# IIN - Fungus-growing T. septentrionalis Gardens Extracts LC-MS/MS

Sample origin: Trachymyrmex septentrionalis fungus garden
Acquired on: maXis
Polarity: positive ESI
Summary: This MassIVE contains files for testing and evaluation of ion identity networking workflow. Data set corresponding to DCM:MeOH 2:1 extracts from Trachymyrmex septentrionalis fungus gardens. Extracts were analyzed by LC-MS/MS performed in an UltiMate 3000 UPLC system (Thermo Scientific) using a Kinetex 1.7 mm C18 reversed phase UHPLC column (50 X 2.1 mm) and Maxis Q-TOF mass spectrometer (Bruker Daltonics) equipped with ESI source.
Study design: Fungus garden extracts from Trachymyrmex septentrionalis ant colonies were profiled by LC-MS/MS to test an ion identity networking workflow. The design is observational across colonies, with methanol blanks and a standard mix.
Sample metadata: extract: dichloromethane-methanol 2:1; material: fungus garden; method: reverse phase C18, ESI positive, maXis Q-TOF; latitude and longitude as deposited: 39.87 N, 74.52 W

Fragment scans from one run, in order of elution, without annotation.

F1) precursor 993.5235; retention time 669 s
high [above 20% of base peak]	595.2076 / 607.2026 / 645.2330 / 649.2175 / 885.4930 / 887.4999 / 923.5348 / 924.5397 / 924.6364 / 925.5488

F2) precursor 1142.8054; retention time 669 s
high [above 20% of base peak]	1142.8031
mid [5-20%]	219.0035 / 476.0022 / 595.4198 / 605.3829 / 661.1467 / 718.4933 / 731.5251 / 923.5413 / 1140.8330

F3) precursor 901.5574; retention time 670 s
high [above 20% of base peak]	605.2429 / 606.2462 / 607.2467 / 623.2488
mid [5-20%]	545.2234 / 563.2292 / 575.2684 / 608.2520 / 624.2537 / 661.2843

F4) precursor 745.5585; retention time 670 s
high [above 20% of base peak]	633.4293 / 745.5549
mid [5-20%]	319.2242 / 347.1904 / 368.2960 / 490.3742 / 521.3013 / 635.4369 / 675.4847 / 677.5779

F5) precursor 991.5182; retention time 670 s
high [above 20% of base peak]	607.1895 / 608.1974 / 645.2355 / 646.2335 / 649.2104 / 885.5002 / 886.4932 / 923.5233 / 924.5564 / 925.5389

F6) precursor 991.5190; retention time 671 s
high [above 20% of base peak]	608.1896 / 627.2250 / 645.2277 / 646.2386 / 649.2167 / 885.4889 / 923.5456 / 924.5327 / 925.5543 / 945.4897

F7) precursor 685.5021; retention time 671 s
high [above 20% of base peak]	617.5151 / 618.5202
mid [5-20%]	173.0814 / 290.3021 / 397.2531 / 447.0834 / 469.3930 / 475.3008 / 575.1298 / 618.4167

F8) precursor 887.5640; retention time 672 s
high [above 20% of base peak]	515.2364 / 575.2578 / 611.2435 / 885.5556 / 887.5656
mid [5-20%]	516.2494 / 547.2662 / 576.2640 / 576.2869 / 577.2597

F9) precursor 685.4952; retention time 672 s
high [above 20% of base peak]	617.5040 / 618.5042
mid [5-20%]	119.0463 / 127.0752 / 179.1035 / 345.2014 / 545.8660 / 561.2203 / 586.4684 / 647.4971

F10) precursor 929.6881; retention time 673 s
high [above 20% of base peak]	317.2040 / 597.2049 / 647.2566 / 649.4333 / 841.6053 / 842.5972 / 925.5386 / 926.5643 / 927.6865 / 929.6935

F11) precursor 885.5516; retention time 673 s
high [above 20% of base peak]	885.5468
mid [5-20%]	575.2504 / 576.2460 / 593.2576 / 825.5260 / 883.6848
low [below 5%]	182.9907 / 291.1138 / 691.5531 / 819.6038

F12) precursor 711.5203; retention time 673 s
high [above 20% of base peak]	643.5316 / 644.5247 / 645.5336
mid [5-20%]	105.0657 / 226.0623 / 369.3293 / 483.3594 / 495.2760 / 643.4492 / 709.6180
